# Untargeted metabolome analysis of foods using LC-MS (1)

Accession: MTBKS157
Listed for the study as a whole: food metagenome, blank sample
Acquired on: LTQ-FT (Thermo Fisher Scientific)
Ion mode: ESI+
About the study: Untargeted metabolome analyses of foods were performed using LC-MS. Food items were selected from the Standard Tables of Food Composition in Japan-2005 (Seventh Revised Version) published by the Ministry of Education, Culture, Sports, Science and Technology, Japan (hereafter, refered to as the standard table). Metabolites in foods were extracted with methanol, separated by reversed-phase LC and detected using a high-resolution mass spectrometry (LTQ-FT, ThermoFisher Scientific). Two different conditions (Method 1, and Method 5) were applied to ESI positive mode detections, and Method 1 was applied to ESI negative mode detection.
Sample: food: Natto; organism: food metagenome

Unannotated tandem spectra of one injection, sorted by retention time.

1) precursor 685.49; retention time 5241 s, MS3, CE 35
201.3232 14
227.1528 3
228.4986 6
245.2474 7
269.2126 5
326.4252 11
328.2328 18
342.4675 5
354.3113 11
360.1880 6
395.2238 13
423.2346 25
441.1861 100
459.2866 10
526.5521 10
536.2902 35
554.2587 42
649.3350 24
667.3036 34

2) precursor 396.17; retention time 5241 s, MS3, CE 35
325.1925 100
367.9930 48

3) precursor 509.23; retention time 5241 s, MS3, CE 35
307.2836 3
325.2333 3
367.6500 6
396.1671 100
452.4191 3
463.2357 6
465.7930 2
481.0374 4
491.3755 6

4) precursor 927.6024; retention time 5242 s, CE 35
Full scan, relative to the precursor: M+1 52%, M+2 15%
334.0006 8
337.6754 8
395.3916 20
398.3495 5
572.2025 51
582.3145 22
598.4981 5
681.4844 100
707.5531 22
767.4929 5
769.7415 5
781.5778 4
796.5914 12
797.8672 12
881.7226 16
909.2479 13

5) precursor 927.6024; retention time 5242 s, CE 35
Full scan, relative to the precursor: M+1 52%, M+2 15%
560.3167 28
572.0063 38
583.5217 29
636.4268 11
663.1789 94
682.5659 100
724.1742 30
734.1807 14
744.5847 39
824.7173 45
882.2928 23
884.3294 25
892.5463 92
910.5205 25

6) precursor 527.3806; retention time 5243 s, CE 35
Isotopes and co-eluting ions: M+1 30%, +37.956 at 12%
325.0628 10
367.9744 10
396.2128 100
509.2809 21

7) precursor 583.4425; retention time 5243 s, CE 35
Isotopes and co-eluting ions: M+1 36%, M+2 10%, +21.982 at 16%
384.2006 11
398.2670 4
412.3072 100
426.2339 69
565.2551 5

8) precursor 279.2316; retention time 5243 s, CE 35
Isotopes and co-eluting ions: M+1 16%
80.9373 14
86.9584 6
94.9253 8
109.0541 25
120.1076 30
123.0407 13
136.9451 20
147.1374 11
148.9956 28
151.1154 30
153.1169 10
155.0426 5
161.1116 11
163.1879 24
165.0961 48
167.0086 29
169.0517 8
173.1055 23
177.1894 25
179.1681 34
181.0911 10
183.0219 9
187.0988 8
189.0970 7
191.1241 24
195.1003 41
205.0780 35
209.0968 65
215.0644 10
219.1214 8
221.2740 10
223.2259 42
233.1733 21
237.0375 12
242.0715 5
243.1684 100

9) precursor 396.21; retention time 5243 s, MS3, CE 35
325.1577 100
367.9712 40

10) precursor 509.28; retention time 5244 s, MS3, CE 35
350.3442 4
354.5693 3
396.2687 100
413.0105 5
467.3969 2
481.2626 11

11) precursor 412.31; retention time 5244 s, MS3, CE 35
313.3558 4
384.2917 100

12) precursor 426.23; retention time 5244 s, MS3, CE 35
326.7290 3
327.3752 7
398.2736 100

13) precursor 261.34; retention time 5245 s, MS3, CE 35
79.0795 3
94.9543 4
107.1123 2
108.9317 3
121.1452 6
130.8421 7
135.0912 8
149.1531 7
153.1013 7
159.1483 5
163.0670 14
165.0383 8
173.1670 12
177.2666 3
185.4298 2
187.2065 8
189.2259 3
191.1365 3
219.0905 5
233.0850 12
243.2536 100

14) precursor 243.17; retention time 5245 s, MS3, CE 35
117.0355 9
120.9766 39
131.0476 49
147.0552 32
149.1701 18
158.9660 55
161.1129 89
173.0531 100
186.9888 84
201.1967 38

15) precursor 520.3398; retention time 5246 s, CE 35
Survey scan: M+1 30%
184.0671 71
379.2576 3
502.4207 100

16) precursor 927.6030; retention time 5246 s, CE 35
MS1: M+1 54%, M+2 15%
398.1904 19
415.1411 8
442.0576 12
488.2897 8
515.2147 22
543.8185 10
562.4579 15
572.7039 93
573.4507 14
582.4832 8
583.3268 66
589.5422 10
600.5633 11
629.4361 38
654.2375 17
681.4488 100
682.3701 95
685.1230 14
697.4350 13
730.3394 7
754.6911 11
767.1767 19
782.5892 32
789.2293 11
789.9643 9
803.1615 16
811.1381 10
841.8568 30
843.9131 14
851.6030 23
876.5837 11
882.3707 10
883.1060 12
903.0212 11
909.5622 13
910.7424 28

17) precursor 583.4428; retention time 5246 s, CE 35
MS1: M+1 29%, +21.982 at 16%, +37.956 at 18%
384.2629 10
398.2147 5
412.2878 100
426.3262 66
565.6401 3

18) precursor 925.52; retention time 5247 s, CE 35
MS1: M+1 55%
265.2029 41
397.8994 44
408.2724 18
428.6899 25
461.0878 44
520.5372 42
521.4370 19
558.5703 22
587.2054 53
598.7175 54
609.7028 34
635.4590 15
640.4554 21
643.4347 44
665.7842 21
671.1813 32
680.9517 40
737.5418 21
749.4100 17
751.6093 45
765.9509 30
779.2653 28
790.6888 18
801.5474 30
810.4013 31
811.6509 19
836.6981 100
837.5141 39
849.6505 58
867.5724 30
877.6805 33
881.6063 23
885.5565 24
891.3057 33
906.7247 42
907.3691 23

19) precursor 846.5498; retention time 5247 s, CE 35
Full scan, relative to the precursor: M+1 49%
549.4479 19
580.9794 19
592.6491 16
596.0926 14
599.7991 17
601.5732 31
605.8339 17
610.8516 27
648.2922 22
660.6404 14
670.5822 30
671.2918 14
688.4196 31
689.2507 14
701.1623 33
713.0004 30
728.4966 17
731.0141 15
733.6553 15
745.8381 17
754.8184 19
756.2416 34
778.6312 15
787.4935 16
794.5846 27
800.5681 50
801.8020 65
810.9052 26
811.8992 36
812.5068 19
813.5941 16
814.7672 45
828.5845 100
829.7254 90
830.9163 24
836.2267 22

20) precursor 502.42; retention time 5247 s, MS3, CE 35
163.1608 3
443.3697 100

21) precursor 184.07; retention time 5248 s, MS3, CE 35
59.7588 6
85.9006 100
124.8233 30

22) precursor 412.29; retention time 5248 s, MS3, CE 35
313.3007 6
384.2241 100

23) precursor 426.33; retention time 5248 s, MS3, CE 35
327.3542 7
398.4025 100

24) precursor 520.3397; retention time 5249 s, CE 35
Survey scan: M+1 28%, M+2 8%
184.0005 91
379.3354 2
502.4023 100

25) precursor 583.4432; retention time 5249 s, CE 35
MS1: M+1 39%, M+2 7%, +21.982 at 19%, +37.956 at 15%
384.2483 7
412.2941 100
426.2986 50

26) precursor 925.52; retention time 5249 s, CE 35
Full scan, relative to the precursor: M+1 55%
261.1541 15
287.1672 19
309.3511 33
408.0761 16
422.4522 32
423.3706 94
525.2238 35
572.6287 23
575.4619 28
581.4699 37
584.0396 48
587.0274 23
593.1085 22
598.8793 43
599.4948 28
637.6573 21
651.4293 23
677.7681 20
687.5999 17
712.4299 35
719.4796 15
754.4503 53
779.3201 90
782.1066 34
788.0083 20
794.2914 84
797.5636 17
819.8705 18
837.4484 100
842.4656 26
862.4850 33
864.7183 74
897.2774 41
907.4324 62
908.1033 50
909.6074 29

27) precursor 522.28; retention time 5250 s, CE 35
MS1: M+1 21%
184.0537 25
185.0544 6
263.3101 7
337.4032 24
417.1778 6
504.3164 100

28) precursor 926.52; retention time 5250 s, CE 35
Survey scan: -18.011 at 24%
353.2870 20
568.2928 41
600.0742 82
641.5549 50
678.3326 20
686.2892 29
780.5286 72
899.4500 100
908.5037 84

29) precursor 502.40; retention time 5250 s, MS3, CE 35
162.8969 2
443.3538 100

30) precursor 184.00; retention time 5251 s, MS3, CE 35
60.1819 2
86.0237 100
124.9435 35
166.0439 9
